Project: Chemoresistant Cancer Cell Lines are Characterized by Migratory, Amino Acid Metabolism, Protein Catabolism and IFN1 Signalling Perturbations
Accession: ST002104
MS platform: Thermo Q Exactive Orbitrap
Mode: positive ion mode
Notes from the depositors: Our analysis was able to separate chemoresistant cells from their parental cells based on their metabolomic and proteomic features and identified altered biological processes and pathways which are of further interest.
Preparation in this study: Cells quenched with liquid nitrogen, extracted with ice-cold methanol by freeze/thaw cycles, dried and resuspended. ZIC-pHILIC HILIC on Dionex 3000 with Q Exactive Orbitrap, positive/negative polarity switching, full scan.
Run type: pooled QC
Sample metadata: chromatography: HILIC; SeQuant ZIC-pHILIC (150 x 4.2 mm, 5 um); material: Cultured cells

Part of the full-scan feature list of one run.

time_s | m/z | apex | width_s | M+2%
428 | 180.0656 | 2.7e7 | 5 | -
428 | 134.0812 | 2.1e7 | 5 | -
428 | 162.0585 | 1.7e7 | 5 | -
428 | 515.1698 | 1.7e7 | 4 | -
428 | 136.0614 | 1.2e7 | 5 | -
428 | 174.0547 | 1.0e7 | 3 | -
428 | 181.1085 | 8.9e6 | 4 | -
428 | 652.1525 | 8.6e6 | 5 | -
428 | 316.1290 | 8.2e6 | 3 | -
428 | 260.1856 | 7.9e6 | 4 | -
428 | 279.0909 | 7.2e6 | 5 | -
428 | 144.0656 | 6.6e6 | 5 | -
428 | 491.1710 | 6.0e6 | 4 | -
428 | 206.0846 | 5.7e6 | 4 | -
428 | 123.0554 | 9.3e8 | 5 | -
428 | 167.0928 | 2.5e8 | 5 | -
428 | 425.1375 | 2.6e7 | 4 | -
428 | 174.0762 | 1.5e7 | 5 | -
428 | 128.0707 | 1.1e7 | 5 | -
428 | 124.0524 | 6.4e6 | 5 | -
428 | 205.0642 | 5.7e6 | 5 | -
429 | 263.0960 | 3.0e7 | 10 | 5
430 | 246.1698 | 2.8e8 | 11 | 2
430 | 152.0498 | 6.4e6 | 8 | -
431 | 148.0427 | 7.5e7 | 9 | 5
436 | 176.0377 | 2.6e7 | 14 | -
437 | 126.0663 | 8.7e6 | 14 | -
439 | 456.1258 | 6.3e7 | 12 | 10
439 | 127.0391 | 2.0e7 | 13 | -
456 | 146.0271 | 6.6e6 | 15 | -
462 | 196.0777 | 5.8e6 | 15 | -
463 | 170.0811 | 1.0e9 | 14 | -
463 | 347.1405 | 1.0e7 | 13 | -
463 | 361.9618 | 8.7e6 | 14 | 84
463 | 274.0545 | 5.9e6 | 15 | -
464 | 152.0706 | 5.0e7 | 14 | -
464 | 134.0600 | 1.4e7 | 15 | -
465 | 273.0293 | 7.1e6 | 14 | 45
466 | 172.0858 | 7.2e6 | 14 | -
467 | 170.0933 | 6.0e6 | 12 | -
468 | 615.4029 | 9.5e6 | 26 | -
470 | 232.1784 | 7.1e6 | 14 | -
472 | 85.0285 | 7.6e6 | 15 | -
473 | 232.1540 | 1.3e9 | 15 | 1
473 | 168.0656 | 3.4e7 | 15 | -
474 | 150.0550 | 1.0e7 | 17 | -
475 | 481.2115 | 6.8e6 | 19 | -
488 | 324.8454 | 5.5e7 | 148 | -
488 | 206.0813 | 6.2e6 | 14 | -
493 | 233.9147 | 1.2e8 | 181 | -
494 | 235.9129 | 1.1e8 | 182 | 23
494 | 326.8436 | 2.7e7 | 146 | -
500 | 220.0822 | 1.0e7 | 12 | -
501 | 234.0769 | 6.9e6 | 31 | -
503 | 147.9836 | 1.0e7 | 168 | -
503 | 194.8858 | 6.7e6 | 152 | -
505 | 268.1039 | 9.6e6 | 15 | -
506 | 180.0656 | 8.9e6 | 13 | -
506 | 148.0427 | 6.5e6 | 19 | -
508 | 191.0485 | 1.0e7 | 17 | -
509 | 176.0376 | 7.0e6 | 31 | -
510 | 305.1242 | 1.8e7 | 19 | -
510 | 228.2685 | 1.7e7 | 58 | -
511 | 242.0998 | 1.9e7 | 41 | -
511 | 461.2105 | 9.3e6 | 10 | 31
514 | 221.1214 | 5.1e7 | 16 | -
514 | 223.1191 | 8.4e6 | 15 | -
514 | 441.2263 | 6.5e6 | 11 | 49
515 | 202.1073 | 7.5e6 | 15 | -
517 | 220.1178 | 5.3e8 | 15 | -
517 | 134.0271 | 9.9e7 | 17 | -
517 | 222.1155 | 8.2e7 | 15 | -
519 | 574.2249 | 8.1e6 | 10 | 15
519 | 572.2270 | 6.8e6 | 10 | -
520 | 309.1264 | 1.6e7 | 15 | -
520 | 160.0422 | 6.3e6 | 13 | -
520 | 245.0953 | 5.6e6 | 14 | -
521 | 258.1082 | 6.7e6 | 16 | -
523 | 353.1161 | 3.7e8 | 15 | 4
523 | 705.2249 | 3.7e7 | 12 | 18
524 | 198.0874 | 8.6e7 | 15 | 2
525 | 328.1388 | 9.2e6 | 24 | -
525 | 727.2071 | 8.2e6 | 17 | 21
528 | 375.0981 | 9.3e6 | 31 | -
534 | 205.0820 | 1.3e7 | 14 | -
534 | 213.0988 | 1.2e7 | 78 | -
534 | 234.9188 | 6.8e6 | 148 | -
535 | 290.1233 | 1.9e7 | 15 | 3
538 | 144.9822 | 5.0e8 | 169 | -
538 | 146.9804 | 2.3e8 | 168 | -
538 | 218.1387 | 1.2e8 | 15 | -
538 | 255.0974 | 6.5e6 | 15 | -
539 | 136.0619 | 5.9e6 | 15 | -
543 | 103.9555 | 2.5e7 | 167 | -
543 | 132.0656 | 1.9e7 | 20 | -
544 | 146.0812 | 2.1e7 | 15 | -
545 | 145.9854 | 2.3e7 | 167 | -
549 | 234.0770 | 8.5e6 | 24 | -
549 | 241.1546 | 7.3e6 | 19 | -
550 | 171.0764 | 1.1e7 | 15 | -
553 | 105.9537 | 1.2e7 | 169 | -
553 | 192.8876 | 7.4e6 | 147 | -
553 | 229.1546 | 6.3e6 | 13 | -
555 | 373.2331 | 3.8e7 | 35 | -
555 | 166.0725 | 1.1e7 | 14 | -
558 | 219.0127 | 1.2e7 | 17 | -
558 | 114.0554 | 9.2e6 | 14 | -
558 | 114.0579 | 7.1e6 | 13 | -
558 | 396.8779 | 5.8e6 | 14 | -
560 | 114.0663 | 1.2e9 | 14 | -
560 | 227.1251 | 9.9e7 | 9 | -
560 | 289.0467 | 8.8e7 | 13 | 45
560 | 217.0145 | 2.3e7 | 18 | -
560 | 115.0635 | 1.5e7 | 13 | -
560 | 374.2363 | 7.4e6 | 37 | -
561 | 325.1538 | 1.3e7 | 15 | -
561 | 305.9472 | 8.1e6 | 14 | -
561 | 307.9452 | 7.4e6 | 14 | -
567 | 178.0863 | 7.4e6 | 15 | -
568 | 171.1129 | 6.7e6 | 187 | -
569 | 130.1591 | 1.1e7 | 51 | -
571 | 377.1739 | 1.0e7 | 25 | -
572 | 212.0951 | 1.8e8 | 48 | 5
573 | 294.1546 | 3.2e7 | 21 | -
573 | 141.0660 | 7.7e6 | 40 | -
579 | 118.0652 | 1.0e7 | 16 | -
579 | 167.0838 | 7.6e6 | 15 | -
579 | 107.0492 | 6.1e6 | 15 | -
580 | 166.0862 | 2.2e9 | 15 | 1
580 | 120.0809 | 5.0e8 | 16 | -
580 | 331.1650 | 2.9e7 | 13 | -
580 | 103.0542 | 1.4e7 | 15 | -
581 | 149.0598 | 1.0e7 | 16 | -
581 | 392.0790 | 8.9e6 | 12 | 45
582 | 166.0748 | 1.4e7 | 15 | -
582 | 131.0492 | 1.0e7 | 15 | -
582 | 557.1578 | 9.2e6 | 12 | 59
582 | 166.1094 | 9.0e6 | 13 | -
583 | 176.1136 | 3.5e7 | 16 | -
584 | 129.1047 | 7.3e6 | 15 | -
585 | 166.0668 | 6.7e6 | 5 | -
585 | 332.1686 | 6.1e6 | 14 | -
588 | 166.0618 | 1.5e7 | 7 | -
588 | 166.1149 | 1.1e7 | 6 | -
588 | 404.1847 | 1.1e8 | 18 | 5
594 | 86.0964 | 7.3e6 | 6 | -
597 | 228.0976 | 5.8e6 | 14 | -
601 | 148.0968 | 9.1e6 | 12 | -
602 | 737.2849 | 7.6e6 | 25 | -
608 | 221.0919 | 6.1e6 | 13 | -
611 | 219.0975 | 1.9e7 | 11 | -
614 | 204.1231 | 3.0e8 | 18 | 1
616 | 538.1190 | 5.9e6 | 14 | -
617 | 132.1020 | 2.1e9 | 15 | -
617 | 86.0965 | 1.0e8 | 15 | -
617 | 173.1285 | 9.3e6 | 14 | -
617 | 377.2176 | 5.6e6 | 20 | -
617 | 139.1191 | 5.0e7 | 16 | -
617 | 324.1104 | 8.5e6 | 9 | 45
617 | 133.0994 | 7.9e6 | 14 | -
618 | 132.1124 | 1.4e7 | 16 | -
618 | 132.1189 | 1.3e7 | 10 | -
618 | 132.0885 | 9.2e6 | 8 | -
619 | 115.0867 | 6.8e6 | 8 | -
620 | 261.1443 | 2.3e7 | 22 | -
622 | 209.0920 | 1.3e7 | 15 | -
627 | 130.0500 | 5.3e8 | 17 | -
627 | 259.0923 | 1.8e8 | 15 | -
628 | 499.1868 | 9.5e6 | 21 | -
629 | 171.0765 | 9.6e6 | 18 | -
629 | 239.1454 | 6.3e6 | 5 | -
630 | 131.0533 | 2.9e7 | 18 | -
631 | 261.0873 | 1.8e7 | 19 | -
632 | 368.1484 | 1.5e7 | 16 | -
632 | 162.0761 | 1.2e7 | 10 | -
635 | 716.3051 | 8.9e6 | 20 | -
636 | 130.0863 | 9.7e6 | 10 | -
638 | 239.1055 | 2.0e9 | 22 | 4
638 | 715.3028 | 2.8e7 | 20 | -
639 | 477.2048 | 2.7e8 | 20 | 11
639 | 717.3016 | 6.0e6 | 17 | -
639 | 450.1938 | 5.8e6 | 38 | -
640 | 239.0728 | 8.9e6 | 15 | -
642 | 846.3969 | 6.1e6 | 14 | -
642 | 87.0998 | 6.0e6 | 5 | -
643 | 370.2002 | 4.7e8 | 15 | -
643 | 239.1387 | 5.9e6 | 24 | -
645 | 132.0874 | 6.3e6 | 12 | -
645 | 372.1952 | 1.9e7 | 15 | -
645 | 132.1127 | 9.7e6 | 12 | -
645 | 118.0951 | 8.8e6 | 13 | -
646 | 133.0994 | 5.8e6 | 16 | -
647 | 86.0965 | 9.9e7 | 17 | -
647 | 235.1650 | 6.5e6 | 8 | -
648 | 132.1019 | 1.6e9 | 16 | -
648 | 118.0863 | 1.2e9 | 15 | -
649 | 324.1106 | 7.1e6 | 9 | -
650 | 221.0346 | 5.7e6 | 15 | -
652 | 539.1189 | 6.0e6 | 13 | -
655 | 121.0721 | 3.1e7 | 7 | -
